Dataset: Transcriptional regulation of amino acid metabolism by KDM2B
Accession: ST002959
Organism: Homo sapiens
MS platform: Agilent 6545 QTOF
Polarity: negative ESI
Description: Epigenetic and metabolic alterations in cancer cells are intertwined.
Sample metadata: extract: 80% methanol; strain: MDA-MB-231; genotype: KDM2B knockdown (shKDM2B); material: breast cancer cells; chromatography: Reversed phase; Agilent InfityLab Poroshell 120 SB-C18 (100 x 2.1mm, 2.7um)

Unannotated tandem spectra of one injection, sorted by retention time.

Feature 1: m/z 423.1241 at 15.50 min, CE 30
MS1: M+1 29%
* [423.1274] 1.00
* [278.9866] 0.01
* [402.9819] 0.01

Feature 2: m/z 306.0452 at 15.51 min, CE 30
* [175.0190] 1.00
* [174.0240] 0.94
* [288.0334] 0.70
* [262.1830] 0.69
* [289.0322] 0.22
* [287.0388] 0.22
* [131.0120] 0.21
* [262.0376] 0.18
* [263.1856] 0.18
* [130.0165] 0.17
* [173.0266] 0.12
* [266.9861] 0.12
* [244.0291] 0.11
* [263.0352] 0.08
* [261.0436] 0.07
* [243.0307] 0.06
* [216.9904] 0.05
* [306.0480] 0.05
* [218.0310] 0.04
* [264.9882] 0.04
* [245.0230] 0.04

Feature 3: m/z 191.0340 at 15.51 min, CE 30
* [102.9471] 1.00
* [146.9371] 0.33
* [58.9931] 0.14
* [160.8419] 0.11
* [170.9878] 0.07
* [130.0164] 0.06
* [87.9237] 0.05
* [111.0072] 0.05

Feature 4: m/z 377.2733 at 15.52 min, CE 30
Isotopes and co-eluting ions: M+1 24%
* [292.9837] 1.00
* [336.9976] 0.64
* [356.9793] 0.51
* [316.9817] 0.51
* [296.9961] 0.38
* [268.9852] 0.32
* [306.6889] 0.32
* [290.9867] 0.31
* [226.1636] 0.29
* [139.8958] 0.28
* [107.8972] 0.23

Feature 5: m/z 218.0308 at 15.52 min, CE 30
* [218.0310] 1.00
* [173.0224] 0.08
* [172.0275] 0.07
* [87.0051] 0.07
* [86.0085] 0.03
* [145.0284] 0.03
* [144.0311] 0.02
* [200.0195] 0.02
* [201.0158] 0.01
* [171.0302] 0.01
* [71.9848] 0.01
* [130.0152] 0.01
* [198.9983] 0.01
* [143.0348] 0.01

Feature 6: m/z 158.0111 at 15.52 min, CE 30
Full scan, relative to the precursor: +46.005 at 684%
* [130.0166] 1.00
* [131.0122] 0.85
* [158.0108] 0.25
* [114.9872] 0.18
* [102.9868] 0.09
* [129.0198] 0.08
* [92.9947] 0.07
* [113.0600] 0.06
* [86.9928] 0.05
* [97.0644] 0.05

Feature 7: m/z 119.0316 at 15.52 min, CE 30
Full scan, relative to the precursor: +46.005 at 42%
* [71.4972] 1.00
* [92.1138] 0.46
* [75.4418] 0.42
* [101.4392] 0.38

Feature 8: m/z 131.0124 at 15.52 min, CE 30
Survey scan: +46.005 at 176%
* [98.8511] 1.00
* [113.0885] 0.86
* [68.3133] 0.77

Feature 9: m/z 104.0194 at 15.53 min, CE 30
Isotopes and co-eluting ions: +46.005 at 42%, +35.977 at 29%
* [70.9822] 1.00
* [87.6429] 0.59
* [56.0764] 0.53
* [96.8425] 0.52
* [69.1794] 0.51

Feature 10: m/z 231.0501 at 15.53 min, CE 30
* [231.0515] 1.00
* [86.0085] 0.06
* [87.0051] 0.04
* [115.9193] 0.04
* [190.9915] 0.03
* [210.9992] 0.03
* [187.8707] 0.03
* [100.0239] 0.03
* [214.0346] 0.02
* [185.8742] 0.02
* [182.9878] 0.02
* [200.0193] 0.02
* [101.0209] 0.02
* [130.9909] 0.01
* [213.0401] 0.01
* [143.0348] 0.01
* [50.8981] 0.01
* [125.1211] 0.01
* [102.0036] 0.01
* [72.9916] 0.01

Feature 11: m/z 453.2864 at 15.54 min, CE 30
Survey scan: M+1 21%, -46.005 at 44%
* [407.2819] 1.00
* [289.0890] 0.54
* [365.1190] 0.25
* [197.0609] 0.15
* [408.2823] 0.11
* [363.1024] 0.07
* [290.0899] 0.06
* [409.1127] 0.06
* [337.1267] 0.05

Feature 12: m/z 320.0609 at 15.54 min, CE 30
* [175.0192] 1.00
* [174.0240] 0.86
* [302.0500] 0.69
* [189.0367] 0.57
* [188.0394] 0.45
* [288.0338] 0.40
* [301.0570] 0.38
* [131.0123] 0.38
* [303.0486] 0.27
* [236.9933] 0.24
* [214.9942] 0.22
* [130.0152] 0.21
* [260.9996] 0.20
* [276.0549] 0.20
* [289.0333] 0.19
* [144.0313] 0.17
* [232.9857] 0.17
* [278.9885] 0.16
* [216.9904] 0.16
* [204.9908] 0.16
* [281.0016] 0.15
* [145.0284] 0.15
* [287.0395] 0.15
* [254.9864] 0.14
* [258.0414] 0.14
* [277.0495] 0.13
* [173.0269] 0.13
* [240.9917] 0.13
* [258.9995] 0.12
* [238.9922] 0.12
* [234.9989] 0.12
* [105.0158] 0.11
* [170.9857] 0.11
* [244.0292] 0.11
* [110.0442] 0.10

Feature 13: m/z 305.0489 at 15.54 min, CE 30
* [262.1832] 1.00
* [174.0240] 0.92
* [287.0391] 0.49
* [173.0268] 0.38
* [288.0334] 0.37
* [175.0189] 0.35
* [130.0165] 0.14
* [264.9911] 0.14
* [262.0374] 0.14
* [244.9815] 0.12
* [131.0121] 0.11
* [286.0387] 0.10
* [243.0307] 0.10
* [263.1849] 0.09
* [244.0256] 0.09
* [261.0436] 0.08
* [220.9829] 0.08
* [284.9978] 0.07
* [145.0284] 0.06
* [201.0158] 0.06
* [234.1878] 0.06
* [154.9915] 0.05
* [216.9873] 0.05
* [218.0310] 0.04
* [181.0084] 0.04

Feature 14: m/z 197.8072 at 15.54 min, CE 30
* [197.8081] 1.00
* [162.8380] 0.82
* [160.8402] 0.25
* [130.9909] 0.04

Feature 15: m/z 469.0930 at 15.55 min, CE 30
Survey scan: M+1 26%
* [381.1103] 1.00
* [469.0950] 0.53
* [425.1073] 0.34
* [382.1144] 0.11
* [426.1065] 0.04

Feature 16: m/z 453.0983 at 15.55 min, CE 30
* [407.2814] 1.00
* [289.0885] 0.83
* [365.1182] 0.44
* [197.0608] 0.24
* [363.1007] 0.11
* [453.0925] 0.11
* [409.1104] 0.09
* [337.1253] 0.08
* [290.0903] 0.07
* [185.0600] 0.07
* [184.0513] 0.05
* [366.1201] 0.04
* [408.2820] 0.04

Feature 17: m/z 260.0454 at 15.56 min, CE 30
* [130.0166] 1.00
* [129.0198] 0.60
* [131.0123] 0.30
* [217.0327] 0.28
* [243.0304] 0.12
* [218.0311] 0.11
* [216.0387] 0.10
* [260.0467] 0.09
* [242.0344] 0.08
* [128.0234] 0.05

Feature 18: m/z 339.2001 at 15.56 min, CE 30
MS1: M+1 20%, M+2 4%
* [339.2025] 1.00
* [183.0089] 0.01

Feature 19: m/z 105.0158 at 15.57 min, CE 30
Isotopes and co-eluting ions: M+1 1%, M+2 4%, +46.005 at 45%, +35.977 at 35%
* [55.4872] 1.00
* [87.0652] 0.78
* [72.5617] 0.67

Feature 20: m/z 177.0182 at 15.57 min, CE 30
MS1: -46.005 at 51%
* [113.0006] 1.00
* [92.9947] 0.93
* [132.0119] 0.91
* [177.0193] 0.80
* [131.0131] 0.59
* [130.0166] 0.26
* [141.8672] 0.23
* [145.0284] 0.19
* [147.0082] 0.14
* [87.0051] 0.14
* [102.0036] 0.08
* [83.0451] 0.08
* [170.0543] 0.08

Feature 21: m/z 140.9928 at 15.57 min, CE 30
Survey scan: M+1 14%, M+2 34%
* [60.4984] 1.00
* [51.1674] 0.99

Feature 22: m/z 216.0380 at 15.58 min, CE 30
* [216.0384] 1.00
* [169.1577] 0.11
* [171.0304] 0.10
* [86.0084] 0.08
* [69.9410] 0.06
* [199.0249] 0.05
* [152.9959] 0.04
* [143.0348] 0.04
* [197.0031] 0.04
* [87.0051] 0.03
* [85.0125] 0.03
* [176.9971] 0.02
* [166.9917] 0.02
* [198.0273] 0.02
* [59.0124] 0.02
* [170.1637] 0.02
* [194.9862] 0.02
* [133.0090] 0.02
* [127.0398] 0.02
* [153.8177] 0.01
* [157.8621] 0.01
* [81.8866] 0.01

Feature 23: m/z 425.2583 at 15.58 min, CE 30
* [381.1103] 1.00
* [425.2570] 0.56
* [382.1146] 0.13

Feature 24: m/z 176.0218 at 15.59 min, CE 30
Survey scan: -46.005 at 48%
* [146.9609] 1.00
* [113.0006] 0.33
* [92.9946] 0.31
* [131.0137] 0.18
* [176.0206] 0.18
* [130.0166] 0.15
* [118.9647] 0.10
* [160.9758] 0.09
* [154.9915] 0.08
* [147.9630] 0.06
* [87.0051] 0.05

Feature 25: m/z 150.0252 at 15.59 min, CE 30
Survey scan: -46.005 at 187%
* [105.0157] 1.00
* [131.0119] 0.69
* [130.0166] 0.67
* [104.0194] 0.66
* [150.0226] 0.06
* [129.0198] 0.06
* [91.9129] 0.05
* [122.9514] 0.05

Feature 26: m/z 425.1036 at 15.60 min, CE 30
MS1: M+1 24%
* [381.1105] 1.00
* [425.1050] 0.44
* [382.1144] 0.11

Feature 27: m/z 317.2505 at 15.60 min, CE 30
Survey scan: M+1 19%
* [255.2336] 1.00
* [256.2341] 0.11
* [276.9911] 0.06
* [296.9961] 0.05

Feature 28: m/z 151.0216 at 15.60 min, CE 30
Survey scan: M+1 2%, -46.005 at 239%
* [105.0158] 1.00
* [131.0121] 0.47
* [104.0195] 0.19
* [130.0166] 0.12
* [70.9482] 0.10

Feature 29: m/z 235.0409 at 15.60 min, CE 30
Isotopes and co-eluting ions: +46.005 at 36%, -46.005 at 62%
* [102.9996] 1.00
* [218.0310] 0.56
* [189.0362] 0.44
* [217.0358] 0.33
* [214.9946] 0.29
* [89.0037] 0.23
* [188.0396] 0.22
* [102.0036] 0.22
* [235.0433] 0.20
* [131.0123] 0.12
* [150.9999] 0.12
* [174.0243] 0.12
* [170.9857] 0.12
* [194.9862] 0.11
* [104.0195] 0.09
* [145.0284] 0.09
* [159.0083] 0.08
* [175.0193] 0.06
* [130.0166] 0.06
* [191.0140] 0.05
* [166.9917] 0.05
* [105.0158] 0.04

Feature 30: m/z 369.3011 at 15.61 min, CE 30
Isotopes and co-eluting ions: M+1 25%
* [369.3034] 1.00
* [307.3015] 0.36
* [351.2909] 0.31
* [341.2217] 0.07
* [264.9923] 0.05
* [352.2919] 0.05
* [308.3051] 0.05
* [328.9870] 0.04
* [244.9830] 0.04
* [348.9912] 0.03
* [288.9913] 0.02
* [325.3109] 0.02
* [308.9943] 0.02
* [300.9926] 0.02
* [205.0075] 0.02
